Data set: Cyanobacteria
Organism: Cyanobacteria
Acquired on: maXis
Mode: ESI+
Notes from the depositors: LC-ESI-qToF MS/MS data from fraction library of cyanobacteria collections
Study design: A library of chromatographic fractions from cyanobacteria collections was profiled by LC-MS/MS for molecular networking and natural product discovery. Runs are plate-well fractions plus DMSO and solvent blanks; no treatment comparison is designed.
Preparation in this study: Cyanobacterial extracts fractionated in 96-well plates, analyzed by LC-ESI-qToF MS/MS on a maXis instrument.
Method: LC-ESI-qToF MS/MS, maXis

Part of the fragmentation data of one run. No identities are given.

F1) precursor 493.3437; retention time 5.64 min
(105.0718,100), (151.0082,75), (155.0677,86), (163.0049,75), (175.1177,85), (184.9753,85), (185.0846,78), (185.1296,78), (195.0376,100), (277.2116,83)
(281.1485,80), (287.1715,90), (291.1494,95), (295.1857,78), (306.1493,83), (381.2247,80), (420.7260,81), (446.1871,81)

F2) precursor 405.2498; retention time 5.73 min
(163.0720,6), (165.0522,16), (204.1114,8), (205.0838,9), (219.1001,8), (233.1220,4), (245.1146,31), (246.1181,9), (247.1284,6), (249.1465,100)
(250.1482,12), (259.1325,4), (287.1633,5), (303.1935,20), (304.1981,6), (317.1359,12), (371.2180,18), (372.2238,4)

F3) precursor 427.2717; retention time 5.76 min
(126.8573,11), (145.1749,9), (151.0746,9), (159.0730,14), (165.0571,18), (191.0682,18), (194.0124,9), (208.1078,9), (231.1000,100), (245.1191,33)
(251.0933,15), (285.1423,12), (287.1368,9), (343.1533,15), (379.1799,14), (419.3689,9), (425.2104,10), (425.2692,18)

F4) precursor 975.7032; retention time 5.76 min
(221.0851,29), (237.0803,22), (239.0957,70), (251.0954,80), (257.1068,57), (269.1062,100), (333.1756,88), (334.1766,20), (351.1840,95), (352.1949,42)
(357.2016,34), (369.1974,42), (407.2163,19), (421.2350,22), (533.3157,33), (545.3154,33), (663.4155,41), (664.4158,27)

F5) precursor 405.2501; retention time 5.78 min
(163.0725,8), (165.0533,52), (205.0829,22), (207.1010,16), (219.0984,30), (245.1134,29), (247.1288,10), (249.1466,100), (250.1468,15), (277.1034,10)
(303.1938,32), (304.1929,8), (317.1365,21), (361.1998,24), (371.2171,19), (372.2253,13), (373.2364,13), (403.2144,8)

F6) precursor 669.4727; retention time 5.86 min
(192.1073,6), (193.0862,6), (207.0997,8), (213.0830,6), (217.0776,9), (229.0799,39), (230.0828,8), (233.1077,6), (247.1309,8), (272.1249,6)
(273.1462,11), (335.2171,11), (339.1909,26), (341.2055,8), (357.2016,100), (358.2033,39), (359.2174,30), (360.2227,15)

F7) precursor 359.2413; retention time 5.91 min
(151.0378,17), (189.0862,20), (191.0674,26), (193.0841,15), (217.0815,23), (229.0812,48), (230.0796,17), (230.1256,100), (231.0961,14), (231.1326,21)
(233.1103,18), (273.1445,15), (315.1959,11), (329.2697,12), (339.1928,17), (342.1769,12), (357.1985,18), (357.2404,16)

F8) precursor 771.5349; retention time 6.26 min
(195.0337,66), (207.0898,63), (226.9583,63), (235.1342,90), (257.1523,66), (266.0905,72), (291.1296,62), (293.1500,69), (311.0968,62), (321.1949,69)
(359.2135,70), (377.2447,70), (379.2068,69), (380.2151,100), (391.2089,77), (405.2065,65), (437.2211,66), (449.1902,89)

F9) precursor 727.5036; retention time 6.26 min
(161.1306,60), (207.1350,75), (208.1335,61), (298.1251,61), (299.1671,60), (339.1650,60), (342.3683,72), (345.1933,75), (351.2402,61), (359.2216,65)
(370.2735,65), (373.2241,73), (385.2239,65), (408.2295,100), (409.2787,69), (419.2139,64), (529.2588,63), (619.3080,64)

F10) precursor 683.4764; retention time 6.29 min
(167.0368,59), (179.0454,54), (191.0744,52), (215.1132,66), (287.1606,63), (319.2225,55), (321.2061,63), (335.1886,52), (341.2098,87), (345.2080,82)
(347.2152,52), (349.1700,52), (359.2131,80), (371.1633,100), (373.1822,55), (379.2344,52), (385.2304,58), (404.6704,56)

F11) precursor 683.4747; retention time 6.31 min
(131.0058,42), (257.1096,45), (269.1116,36), (295.1249,38), (321.2034,58), (322.2141,37), (341.2126,46), (345.2033,100), (346.2068,43), (351.1712,57)
(354.2041,46), (359.2174,95), (361.2266,63), (366.2254,39), (366.2790,38), (371.2222,93), (383.2198,51), (407.2437,48)

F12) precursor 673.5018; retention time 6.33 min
(191.0670,52), (235.1314,24), (239.0992,9), (245.1109,12), (257.1096,9), (263.1703,7), (337.2361,56), (338.2399,15), (339.2393,7), (341.2063,13)
(342.2060,8), (343.2296,6), (357.1718,12), (359.2190,100), (360.2204,19), (361.2324,52), (362.2349,9), (377.1902,7)

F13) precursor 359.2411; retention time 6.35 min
(173.0585,9), (191.0683,100), (192.0718,11), (195.1059,9), (229.0804,14), (233.1548,13), (234.1621,15), (235.1315,19), (245.1175,23), (257.1115,36)
(274.1449,9), (274.1903,53), (275.1937,19), (315.1940,18), (341.2052,20), (343.2250,11), (353.1970,11), (357.1799,13)

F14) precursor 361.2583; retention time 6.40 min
(133.0623,17), (191.0690,16), (232.1438,24), (234.1588,42), (235.1312,28), (245.1121,27), (257.1128,33), (265.1405,16), (273.1439,62), (274.1490,18)
(274.1888,31), (275.1609,100), (276.1619,15), (315.1913,70), (316.1974,18), (341.2053,21), (343.2224,33), (359.2162,39)

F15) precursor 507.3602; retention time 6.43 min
(162.1319,68), (167.0438,72), (167.1081,63), (185.0969,71), (185.1186,66), (189.1092,67), (205.1635,74), (207.1035,82), (229.2237,67), (247.1315,67)
(275.1212,70), (287.1459,70), (310.1839,68), (321.2046,76), (353.1935,100), (421.2233,82), (422.2232,66), (487.2466,63)

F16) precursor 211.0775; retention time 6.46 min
(119.0423,21), (123.1195,23), (137.0599,23), (137.0939,29), (139.1178,23), (142.0720,22), (147.0722,21), (151.0714,23), (158.0794,25), (163.0102,22)
(168.1002,36), (175.1521,31), (176.0777,24), (181.0537,29), (181.0905,23), (195.0686,67), (199.0650,29), (209.0850,100)

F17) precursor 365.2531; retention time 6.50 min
(180.1102,9), (207.1001,12), (207.1360,9), (209.1158,37), (213.1060,11), (221.1122,10), (225.1085,8), (235.1315,31), (236.1391,11), (237.1086,19)
(247.1292,15), (263.1217,11), (264.1358,15), (265.1394,100), (266.1436,17), (318.2121,11), (319.2329,9), (363.2155,20)

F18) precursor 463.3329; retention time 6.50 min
(111.0412,81), (127.0429,52), (143.0197,39), (176.0826,39), (186.0837,48), (197.0503,54), (230.0766,46), (247.0910,46), (261.1687,40), (281.1347,49)
(285.1194,48), (325.1792,68), (359.2091,47), (377.1925,100), (379.2107,54), (408.1749,40), (448.1812,42), (461.2296,40)

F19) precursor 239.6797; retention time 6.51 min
(124.0417,22), (129.0561,26), (156.1125,25), (179.0899,24), (186.1093,52), (187.0568,21), (188.1034,24), (196.1029,29), (198.1077,23), (199.0612,30)
(201.0455,22), (204.1153,100), (217.0451,24), (218.1332,29), (219.1265,22), (220.2031,25), (233.0721,23), (237.0690,22)

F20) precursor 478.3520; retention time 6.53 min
(147.1184,19), (171.0856,17), (202.2014,17), (212.0675,17), (263.2377,16), (274.1552,18), (275.0818,19), (289.1189,16), (317.2298,16), (325.1365,16)
(329.2063,23), (335.1958,20), (405.2275,26), (408.2558,19), (434.2580,100), (436.2787,23), (449.2789,50), (462.2906,17)

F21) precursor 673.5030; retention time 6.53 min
(188.0805,5), (193.0850,5), (207.0980,8), (217.0820,8), (229.0797,35), (230.0852,10), (233.1139,10), (337.2347,32), (338.2422,9), (339.2375,6)
(341.2043,11), (342.2108,9), (343.2227,10), (352.1847,5), (359.2177,100), (360.2198,23), (361.2352,25), (362.2350,10)

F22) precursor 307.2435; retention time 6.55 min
(92.0686,39), (125.1393,33), (153.0892,33), (157.1015,36), (172.1181,33), (193.0071,34), (196.1467,37), (211.0646,56), (235.1697,42), (249.1824,34)
(289.0988,44), (289.2579,33), (291.2650,33), (297.2491,36), (300.1450,33), (305.1540,79), (305.2067,60), (305.2458,100)

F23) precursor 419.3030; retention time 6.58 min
(119.0858,45), (155.1150,45), (181.0799,48), (207.0993,92), (253.0772,44), (291.2449,36), (319.2276,67), (332.1429,37), (333.1700,37), (337.2353,65)
(338.2404,100), (341.1504,41), (353.2082,45), (359.2044,41), (371.2082,37), (384.3625,37), (389.2666,64), (397.2208,39)

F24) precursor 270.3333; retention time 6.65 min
(89.0181,70), (105.0697,75), (111.0811,68), (129.0177,70), (131.0852,70), (143.0803,77), (146.9373,100), (163.0023,68), (165.0208,70), (192.1894,87)
(193.0816,68), (195.0359,70), (223.2014,91), (227.1406,68), (243.0879,70), (254.1193,87), (254.2907,70), (267.8424,73)

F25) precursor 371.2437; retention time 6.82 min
(163.0740,8), (164.0768,5), (167.0690,4), (190.0959,4), (203.1043,5), (204.1128,12), (243.1352,57), (244.1377,10), (247.1278,5), (267.1347,5)
(283.1681,8), (284.1752,100), (285.1792,20), (286.1847,6), (301.1769,12), (302.1801,5), (325.1800,7), (353.2055,7)

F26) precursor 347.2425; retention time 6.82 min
(78.0333,5), (107.0864,5), (140.1049,5), (181.0499,5), (185.1942,5), (217.1249,6), (219.1368,13), (221.1150,22), (223.1236,6), (253.1461,5)
(259.1629,7), (260.1751,100), (261.1784,17), (270.3124,7), (277.1777,9), (292.1642,7), (327.2305,9), (345.2013,6)

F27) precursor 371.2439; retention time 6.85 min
(164.0854,10), (167.0658,8), (203.1029,8), (204.1122,9), (243.1352,36), (244.1434,17), (247.1322,8), (283.1767,8), (284.1749,72), (285.1765,17)
(297.1791,8), (299.1638,10), (300.1598,7), (325.1775,100), (326.1818,25), (353.2069,18), (354.2162,8), (369.2013,16)

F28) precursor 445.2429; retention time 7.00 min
(135.0424,10), (137.1317,9), (139.1195,9), (141.0912,9), (142.0692,9), (181.0525,9), (195.1329,11), (203.1870,11), (209.1174,8), (253.0162,9)
(281.1946,9), (292.0459,8), (301.1828,9), (330.2223,9), (340.1427,100), (341.1478,28), (342.1523,16), (347.2112,14)

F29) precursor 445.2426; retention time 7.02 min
(116.0795,5), (120.9910,4), (149.1405,5), (220.1410,7), (261.1504,5), (269.1073,4), (289.0914,5), (338.8560,4), (340.1438,100), (341.1472,40)
(342.1517,9), (347.2179,24), (349.2018,4), (353.2296,4), (401.2091,4), (401.2450,6), (428.3148,5), (443.3352,7)

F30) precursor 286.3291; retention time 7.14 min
(97.0255,12), (115.0548,11), (125.0989,21), (143.0862,11), (146.9854,14), (156.1097,12), (199.9774,11), (220.9352,21), (227.1762,14), (234.1955,11)
(235.2105,12), (236.8482,12), (253.2142,13), (256.0960,13), (268.3029,15), (269.2574,12), (284.2927,19), (284.3310,100)

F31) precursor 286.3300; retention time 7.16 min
(91.0535,15), (109.1034,16), (121.1017,33), (136.0856,17), (156.0897,15), (163.0755,15), (197.1299,20), (204.1438,15), (238.9104,15), (242.2222,19)
(243.2050,16), (251.1983,27), (252.2031,21), (253.0981,15), (257.1902,18), (281.1508,15), (283.3138,18), (284.3297,100)

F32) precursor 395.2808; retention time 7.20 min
(82.9440,41), (99.0388,41), (191.0426,45), (235.1386,41), (241.1792,49), (245.1499,51), (249.1306,46), (289.2427,42), (291.1886,48), (315.1582,42)
(315.2253,80), (319.2874,45), (321.6742,42), (345.1663,46), (346.1393,50), (377.1963,100), (379.2157,44), (393.2048,97)

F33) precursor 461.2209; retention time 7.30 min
(123.1152,12), (147.1146,17), (157.1033,13), (171.1164,20), (173.1343,10), (199.1445,20), (211.1422,10), (269.1895,18), (285.2294,12), (337.2501,10)
(339.1339,18), (356.1161,100), (357.1169,34), (358.1187,14), (381.2789,16), (407.3300,15), (425.3342,19), (426.3402,11)

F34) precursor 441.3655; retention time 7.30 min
(121.1002,9), (135.0444,9), (135.1188,9), (163.0728,10), (193.0532,10), (213.1664,10), (243.2049,9), (271.2032,8), (291.3145,9), (306.1828,9)
(318.1614,9), (340.1435,100), (355.1649,8), (365.2770,8), (374.1873,12), (381.2105,9), (407.3353,13), (439.2971,9)

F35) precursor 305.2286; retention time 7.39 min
(105.0733,30), (107.0849,38), (117.0687,40), (119.0845,35), (135.1206,27), (137.1293,27), (147.1180,40), (155.1051,30), (203.1414,37), (219.1733,45)
(235.1674,50), (247.2077,31), (248.1584,28), (257.1915,70), (275.2016,100), (276.2017,28), (289.2115,36), (303.1470,37)

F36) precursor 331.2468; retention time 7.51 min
(110.0574,31), (129.0691,29), (170.9781,36), (204.0156,38), (231.1067,38), (243.0899,40), (267.1577,38), (277.2102,30), (293.2049,56), (293.2365,36)
(299.1512,44), (301.1750,31), (313.2464,36), (314.2792,30), (319.1866,36), (320.1805,30), (329.2064,100), (329.2461,31)

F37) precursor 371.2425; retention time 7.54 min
(135.1185,6), (160.0880,6), (202.1328,7), (204.1778,6), (205.0831,6), (230.9466,7), (235.1253,6), (286.1506,6), (293.2083,100), (294.2117,36)
(296.2399,6), (317.2074,7), (330.2434,8), (331.0793,7), (332.2898,7), (333.1428,7), (355.1800,7), (368.4355,7)

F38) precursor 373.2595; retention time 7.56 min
(56.0116,4), (117.0847,4), (155.0867,4), (163.0697,6), (175.1083,4), (204.1114,28), (205.1166,5), (213.1226,6), (221.1145,7), (233.1096,11)
(236.1131,7), (244.1438,4), (245.1152,13), (293.2085,100), (294.2116,18), (295.2145,4), (333.2587,5), (371.1577,11)

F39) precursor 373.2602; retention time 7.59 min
(146.1008,8), (175.1079,12), (203.1002,8), (204.1117,17), (233.1184,12), (244.1427,9), (245.1135,53), (245.1512,12), (246.1168,14), (247.1150,11)
(293.2093,100), (294.2101,30), (299.1649,8), (315.2276,13), (317.1772,11), (331.2256,12), (355.2207,11), (371.2147,11)

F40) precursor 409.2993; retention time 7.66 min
(97.9684,63), (124.9940,77), (151.0834,64), (157.0459,75), (158.9519,60), (164.1547,68), (192.1474,77), (195.0999,64), (203.9959,65), (207.1015,63)
(247.0966,61), (251.1484,75), (254.8232,61), (268.1738,63), (317.1790,100), (326.1702,64), (331.2243,96), (371.2253,61)

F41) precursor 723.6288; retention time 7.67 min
(205.0824,62), (267.1632,32), (285.1715,45), (303.1841,27), (319.2344,12), (331.2234,32), (354.8051,15), (355.2198,15), (373.2343,69), (374.2405,17)
(386.2159,14), (395.2178,18), (495.3687,100), (496.3774,17), (497.3737,16), (513.3791,22), (720.3954,20), (721.4068,13)

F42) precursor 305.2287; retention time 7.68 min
(105.0714,29), (187.1161,36), (189.0977,31), (189.1661,30), (201.1212,30), (203.1072,30), (219.1701,29), (231.1825,34), (231.2098,44), (259.2466,36)
(266.1051,29), (266.1928,26), (267.1663,59), (278.8663,33), (285.1713,83), (303.1898,100), (303.2296,45), (303.2926,28)

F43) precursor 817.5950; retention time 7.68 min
(163.1058,40), (177.0895,47), (217.1243,46), (229.1175,41), (245.1497,44), (273.1762,47), (313.2755,38), (329.2277,38), (345.2020,41), (445.2520,61)
(465.3013,47), (467.2976,43), (539.2780,43), (585.3302,41), (591.4895,100), (593.4080,48), (768.5638,44), (815.5253,98)

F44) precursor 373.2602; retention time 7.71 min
(121.9659,6), (142.0522,4), (162.9703,4), (181.0842,4), (204.1134,6), (205.0835,14), (206.0887,6), (234.0445,4), (245.1098,4), (267.1714,4)
(273.1812,8), (285.1604,4), (293.2094,100), (294.2133,33), (295.2101,5), (305.2030,4), (353.1805,5), (356.0767,5)

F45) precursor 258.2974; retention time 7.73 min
(105.1264,16), (116.9492,26), (118.9114,17), (139.0208,20), (156.0573,22), (161.1345,21), (183.0982,17), (206.1216,22), (206.2645,19), (214.9861,17)
(219.1346,21), (222.0607,17), (224.9346,19), (225.9954,23), (229.1144,20), (232.1456,24), (256.1749,19), (256.2621,100)

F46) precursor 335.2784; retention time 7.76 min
(128.0649,10), (133.1017,11), (141.0680,11), (149.1326,11), (163.1437,10), (181.0785,10), (205.1511,12), (207.1007,11), (221.1142,24), (235.0957,11)
(259.0908,11), (283.2018,15), (296.1639,13), (296.1982,11), (333.1461,30), (333.1915,13), (333.2397,100), (333.2813,21)

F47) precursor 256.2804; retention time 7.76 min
(100.0792,57), (119.0914,56), (123.0767,57), (123.1208,53), (125.0917,47), (125.1318,56), (136.1727,51), (144.9676,47), (152.1367,49), (158.1552,53)
(179.1423,47), (185.1420,53), (204.1120,80), (205.0485,47), (205.9985,65), (223.1679,100), (225.0418,51), (227.9588,58)

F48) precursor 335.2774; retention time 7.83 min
(105.9546,37), (106.8928,37), (175.1161,40), (221.1161,63), (232.9350,44), (235.1239,51), (237.1176,60), (237.1850,46), (265.2589,43), (277.1446,44)
(277.2174,43), (303.2514,45), (305.2230,38), (317.1652,37), (330.7792,47), (333.1521,48), (333.2040,58), (333.2376,100)

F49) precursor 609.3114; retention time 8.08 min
(477.2322,28), (485.2247,45), (486.2133,29), (487.2035,27), (494.2584,25), (499.2171,27), (503.2459,62), (518.2408,30), (519.2276,28), (521.2495,62)
(522.2611,37), (531.2386,36), (550.2546,51), (551.2510,39), (559.2330,100), (560.2320,43), (564.2646,28), (591.2554,41)

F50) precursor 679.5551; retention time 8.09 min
(114.8392,3), (191.1035,3), (213.1144,2), (219.0967,2), (221.1147,81), (222.1195,12), (223.1226,5), (273.1109,2), (289.3009,3), (315.2366,2)
(333.2392,3), (351.2501,100), (352.2536,30), (353.2511,4), (355.2161,2), (675.2835,2)

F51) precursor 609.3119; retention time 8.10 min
(459.2191,38), (463.2552,37), (475.2166,60), (476.2170,42), (477.2201,59), (499.2075,36), (503.2414,46), (504.2547,37), (515.2432,75), (531.2349,87)
(532.2428,39), (549.2478,98), (550.2578,90), (551.2646,52), (559.2379,100), (560.2374,53), (591.2650,87), (592.2669,45)

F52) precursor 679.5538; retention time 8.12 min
(166.0705,7), (171.1141,7), (195.0776,7), (221.1158,67), (222.1238,9), (229.0761,7), (236.1477,8), (247.0973,7), (271.0992,7), (282.0999,8)
(333.1620,8), (333.1983,7), (333.2496,8), (343.2147,8), (351.2491,100), (352.2545,10), (393.2295,7), (410.1515,7)

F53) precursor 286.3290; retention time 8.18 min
(95.9717,27), (111.0809,29), (123.1160,47), (146.1060,28), (151.1130,29), (155.1044,27), (157.1060,29), (157.1558,27), (169.1282,29), (179.1722,44)
(186.1513,30), (189.1634,39), (207.1743,100), (235.1422,28), (239.1971,46), (253.1965,34), (269.2474,30), (284.2954,61)

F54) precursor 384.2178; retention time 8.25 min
(68.0291,50), (130.9710,49), (142.0786,49), (176.9999,46), (177.1084,46), (272.0687,92), (287.1907,76), (303.2272,100), (315.1025,51), (322.7431,59)
(333.6738,54), (336.1575,48), (345.1819,50), (347.8491,50), (367.3351,78), (376.7676,48), (382.2780,47), (382.3679,76)

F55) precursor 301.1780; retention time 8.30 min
(105.0695,9), (117.0711,18), (132.0688,10), (143.1028,9), (145.0618,9), (155.0029,10), (165.0698,11), (177.0688,9), (180.0443,9), (195.0793,10)
(206.0706,10), (217.1952,11), (222.1176,11), (223.1109,100), (224.1127,10), (298.8138,9), (299.2041,13), (299.3172,10)

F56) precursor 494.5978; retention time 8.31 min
(143.1338,44), (168.0585,46), (175.1146,46), (220.9151,41), (220.9417,36), (225.0934,45), (288.9210,62), (334.1612,51), (336.0190,54), (355.9987,37)
(356.1152,36), (357.1185,35), (427.2484,56), (429.2129,100), (445.1693,36), (451.1985,68), (474.3346,40), (492.3416,45)

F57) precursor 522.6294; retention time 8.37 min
(110.1146,73), (130.0759,67), (149.0902,72), (154.9566,89), (184.8811,67), (196.0635,72), (197.1881,69), (235.1252,70), (245.9110,69), (264.2889,80)
(277.1660,77), (288.9236,100), (321.9660,78), (323.2196,91), (333.1560,72), (337.2330,97), (498.2433,94), (511.8025,72)

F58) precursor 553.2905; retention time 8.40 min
(117.9267,47), (216.9202,49), (223.1396,48), (249.0441,51), (288.9229,46), (293.1972,46), (305.2065,44), (331.2147,44), (402.9337,46), (412.2666,47)
(419.1799,66), (442.3033,46), (453.1077,47), (505.2628,48), (551.0950,46), (551.3631,83), (551.5015,100), (551.6388,46)

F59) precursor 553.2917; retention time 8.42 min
(105.0655,50), (145.1023,50), (226.9603,52), (235.0691,45), (268.2786,56), (307.1105,43), (349.2834,63), (369.8661,61), (373.3532,43), (419.1867,43)
(483.3794,47), (498.2187,46), (507.4020,58), (534.0240,45), (540.3382,45), (550.9739,48), (551.3583,100), (551.6047,44)

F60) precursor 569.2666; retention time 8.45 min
(137.0247,40), (158.1005,38), (191.1010,43), (197.1007,39), (226.9529,92), (227.9600,38), (292.1381,50), (294.9431,53), (299.1903,40), (313.2747,100)
(314.2755,55), (362.9282,71), (397.2729,40), (444.2048,54), (463.1978,38), (526.3769,52), (551.5081,83), (567.3513,45)

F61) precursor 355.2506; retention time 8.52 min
(125.0815,41), (133.0844,41), (220.9354,54), (231.1536,38), (245.2340,48), (251.0205,46), (267.1627,41), (269.2812,44), (287.1973,38), (288.9241,100)
(307.1778,40), (308.2041,40), (317.2021,38), (321.3018,51), (325.2215,67), (333.2972,39), (338.3370,39), (353.2232,51)

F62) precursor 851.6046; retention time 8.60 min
(189.0872,43), (193.0417,31), (209.0773,100), (210.0857,70), (244.1094,29), (261.1089,48), (275.1238,41), (309.1282,57), (310.1336,41), (345.1600,39)
(361.1766,35), (375.1774,36), (409.1880,48), (449.1968,32), (511.1790,32), (817.5395,49), (819.5387,32), (849.5361,35)

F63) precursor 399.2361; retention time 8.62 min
(107.0846,68), (235.1246,94), (253.1466,71), (259.1630,82), (280.1984,68), (300.1484,77), (307.0763,88), (330.2086,77), (337.1517,82), (339.9308,77)
(352.2286,67), (355.2641,67), (364.3536,71), (384.3504,67), (396.2666,74), (396.7817,73), (397.0275,76), (397.2704,100)

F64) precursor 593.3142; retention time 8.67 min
(175.0067,27), (207.1376,22), (226.9480,38), (288.9188,30), (320.2563,22), (461.2358,29), (492.2578,29), (494.5564,32), (505.2432,22), (506.2257,26)
(533.2504,100), (534.2568,44), (562.3751,23), (562.8837,29), (564.1213,31), (571.7758,26), (590.3914,31), (591.5537,26)

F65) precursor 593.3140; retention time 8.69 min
(237.1390,24), (261.1649,21), (296.1613,19), (303.9898,19), (306.9357,20), (320.2310,25), (422.1586,20), (435.2403,19), (460.2269,29), (461.2244,31)
(505.2293,18), (532.2634,19), (533.2554,100), (534.2588,88), (535.2516,28), (562.3636,26), (591.3688,29), (591.7707,20)

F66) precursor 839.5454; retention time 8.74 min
(161.0609,28), (167.0667,30), (184.0735,40), (226.9507,34), (294.1751,28), (353.2935,30), (583.2560,100), (584.2540,36), (597.2832,31), (598.2466,31)
(617.5063,35), (634.8877,28), (702.8706,53), (741.4611,30), (835.5601,36), (836.4789,29), (836.5569,89), (837.5446,35)

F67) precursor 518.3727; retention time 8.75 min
(134.0820,59), (184.8855,50), (226.9493,72), (246.0501,74), (252.8736,50), (305.1639,47), (319.2206,54), (345.8773,54), (356.6597,50), (437.1898,58)
(460.8956,51), (485.2930,53), (502.2285,47), (507.8500,51), (515.3569,64), (515.3873,78), (516.2166,49), (516.4106,100)

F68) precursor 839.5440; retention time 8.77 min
(226.9505,92), (230.0805,38), (242.9361,40), (270.9849,38), (271.1323,39), (330.0351,38), (336.2206,38), (438.1987,40), (467.9862,46), (494.5576,45)
(553.3227,38), (583.2534,100), (584.2531,58), (585.2421,46), (715.3885,42), (835.5825,58), (836.5474,80), (837.5487,57)

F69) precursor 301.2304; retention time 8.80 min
(95.0929,11), (102.0666,9), (155.0877,9), (175.1495,10), (222.2370,10), (236.0931,10), (239.2413,21), (240.2413,20), (241.2446,13), (257.2495,18)
(258.2500,100), (259.2518,19), (263.0412,10), (276.2590,12), (280.7219,11), (282.2744,11), (284.2975,11), (294.9208,10)

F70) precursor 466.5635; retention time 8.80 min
(139.0380,93), (147.1162,71), (149.1288,86), (173.1274,71), (193.0155,75), (214.2468,68), (242.2821,77), (281.0387,96), (286.7387,70), (305.2381,86)
(310.8087,84), (337.1630,82), (372.0022,100), (411.2332,73), (433.3677,77), (443.1746,75), (463.3744,88), (464.2959,84)

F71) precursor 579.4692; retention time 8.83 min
(164.0839,5), (172.9282,4), (190.1342,5), (205.0781,5), (229.2208,5), (236.1386,4), (236.9742,4), (243.2331,4), (248.0556,4), (295.0502,4)
(301.2115,100), (302.2146,16), (303.2173,5), (325.2154,6), (369.2470,5), (509.3008,4), (577.3640,9), (577.4033,6)

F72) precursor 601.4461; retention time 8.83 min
(183.0936,10), (185.1349,9), (301.2094,100), (302.2168,20), (314.1775,11), (321.0872,10), (327.1883,13), (331.2326,10), (345.2010,13), (346.2484,11)
(364.2204,9), (473.3004,10), (511.3057,12), (513.3136,32), (523.3681,10), (584.4081,16), (584.4418,15), (599.3766,22)

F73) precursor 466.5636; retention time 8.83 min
(107.0865,37), (127.0744,42), (137.1296,53), (168.0434,35), (178.0582,38), (179.1779,40), (193.0512,40), (199.1063,35), (213.0452,36), (233.0905,35)
(239.2343,41), (242.2788,39), (244.9656,41), (303.2383,100), (356.7883,43), (401.3013,41), (425.3182,44), (431.2320,49)

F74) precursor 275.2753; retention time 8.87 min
(107.0831,56), (125.0944,60), (135.1164,60), (153.1207,74), (158.9678,58), (159.1179,54), (162.9731,56), (175.0804,67), (221.1173,68), (221.2288,63)
(235.1637,56), (239.2369,97), (242.1421,54), (244.0907,72), (257.2482,100), (273.1243,69), (273.1636,63), (273.2948,55)
